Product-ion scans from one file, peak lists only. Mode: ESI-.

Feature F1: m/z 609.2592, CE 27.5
strong (>30%): 61.9883 80.9652 609.2588
medium (5-30%): 71.0139 78.9859 79.9574 94.9809 148.9913 164.9864 225.0075
weak (<5%): 59.0138 85.0295 87.0090 101.0247 106.9810 122.9754 125.0244 134.9759 152.9866 162.8393 299.0465 481.1749

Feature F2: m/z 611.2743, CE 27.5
strong (>30%): 78.9591 96.9602 96.9697 277.2168
medium (5-30%): 71.0138 79.9575 113.9265 118.9666 189.0079 291.0403 333.0509 351.0612
weak (<5%): 59.9480 78.0807 96.0089 104.9637 105.0055 462.0953

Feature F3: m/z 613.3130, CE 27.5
strong (>30%): 59.0137 61.9884 89.0243 101.0245 613.3203
medium (5-30%): 248.9465 276.8100

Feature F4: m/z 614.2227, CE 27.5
strong (>30%): 61.9884

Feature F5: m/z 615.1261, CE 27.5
strong (>30%): 358.0357 386.0308 418.0570 615.1261
medium (5-30%): 120.9934 196.0404 201.0200 209.0119 211.0042 224.0352 252.0304 274.0509 284.0566 314.0464 316.0622 330.0366 332.0570 342.0413 360.0519 392.0779 539.1099 583.0987

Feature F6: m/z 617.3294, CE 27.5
strong (>30%): 59.0138 103.0150
medium (5-30%): 59.0165 61.9883 78.9589 96.9601 114.0228 398.3584 455.4325

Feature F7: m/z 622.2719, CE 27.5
strong (>30%): 61.9884

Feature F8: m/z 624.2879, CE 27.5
strong (>30%): 61.9884
weak (<5%): 80.9653

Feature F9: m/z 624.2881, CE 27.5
strong (>30%): 61.9883
weak (<5%): 79.9574 80.9653

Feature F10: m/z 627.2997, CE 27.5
strong (>30%): 59.0138 141.0169
medium (5-30%): 492.9540 555.2706 568.3071

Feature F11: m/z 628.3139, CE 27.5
strong (>30%): 59.0139 540.1187
medium (5-30%): 61.9884 121.0297 166.9811 330.0076 377.0577 378.0637 541.1195
weak (<5%): 71.0138 80.9651 96.9601 101.0247 138.9862 180.0302 196.0618 303.0203 345.0284 346.0383 362.0346 508.0916

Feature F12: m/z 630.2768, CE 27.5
strong (>30%): 59.0138
medium (5-30%): 61.9884
weak (<5%): 121.0295 248.0917 359.1491 360.1545

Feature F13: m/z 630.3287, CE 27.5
strong (>30%): 59.0139

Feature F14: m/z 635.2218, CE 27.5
strong (>30%): 96.9602
medium (5-30%): 78.9591
weak (<5%): 79.9574 175.0402 289.0245 473.1672

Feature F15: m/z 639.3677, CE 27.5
strong (>30%): 220.1470 221.1552 236.1051 293.1765
medium (5-30%): 61.9572 61.9884 71.0140 91.0508

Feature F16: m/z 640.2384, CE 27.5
strong (>30%): 61.9883

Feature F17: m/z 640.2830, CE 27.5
strong (>30%): 61.9883
weak (<5%): 59.0138

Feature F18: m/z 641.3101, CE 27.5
strong (>30%): 121.0292 138.9758 262.0635 393.2200 473.2814

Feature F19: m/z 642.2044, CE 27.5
strong (>30%): 61.9883

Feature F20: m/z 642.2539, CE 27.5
strong (>30%): 61.9884

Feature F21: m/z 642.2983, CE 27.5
strong (>30%): 61.9883
weak (<5%): 59.0138 211.0977

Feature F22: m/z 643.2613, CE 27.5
strong (>30%): 59.0139 61.9884 211.0978
medium (5-30%): 181.0509 196.0743 421.1873

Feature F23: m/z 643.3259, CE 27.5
strong (>30%): 61.9883 209.1188 250.9128 349.4020 351.1483 485.1664 521.2551

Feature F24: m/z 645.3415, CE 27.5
strong (>30%): 191.0562 209.1180
medium (5-30%): 61.9884 70.9698 119.0437 135.0457 148.0810 227.1281 295.7635 552.3907

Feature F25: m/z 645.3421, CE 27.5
strong (>30%): 61.9883 209.1186 227.1294 307.1901
medium (5-30%): 52.0052 152.9968 438.6669 468.4543 511.0427

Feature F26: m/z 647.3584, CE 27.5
strong (>30%): 60.9873 170.0651 209.1183 242.9234 245.0630 308.0738 521.2399 647.3593

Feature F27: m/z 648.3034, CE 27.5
strong (>30%): 59.0139

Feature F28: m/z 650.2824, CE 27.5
strong (>30%): 59.0139
medium (5-30%): 121.0298 283.0250 299.0207 522.2135
weak (<5%): 75.0086 255.0307 271.0253 285.0414 446.0836 468.2033 540.2236

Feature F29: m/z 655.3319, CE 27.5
strong (>30%): 59.0138 61.9883 141.0172
medium (5-30%): 78.9591 209.1179
weak (<5%): 53.9488 96.9935 152.9959 169.1230 171.1021 237.9208 275.0615 277.2193 293.2132 311.2218 359.2091 535.2766 655.3259

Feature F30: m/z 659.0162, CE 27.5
strong (>30%): 59.0138 217.0031 359.0148 374.9922
medium (5-30%): 174.9926 201.0256 517.0042
weak (<5%): 69.0404 218.0069 360.0185

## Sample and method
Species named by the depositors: Aconitum carmichaelii
Mass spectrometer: Q Exactive
Study: Reference metabolome of Aconitum carmichaelii, several tissues, redundant spectra removed
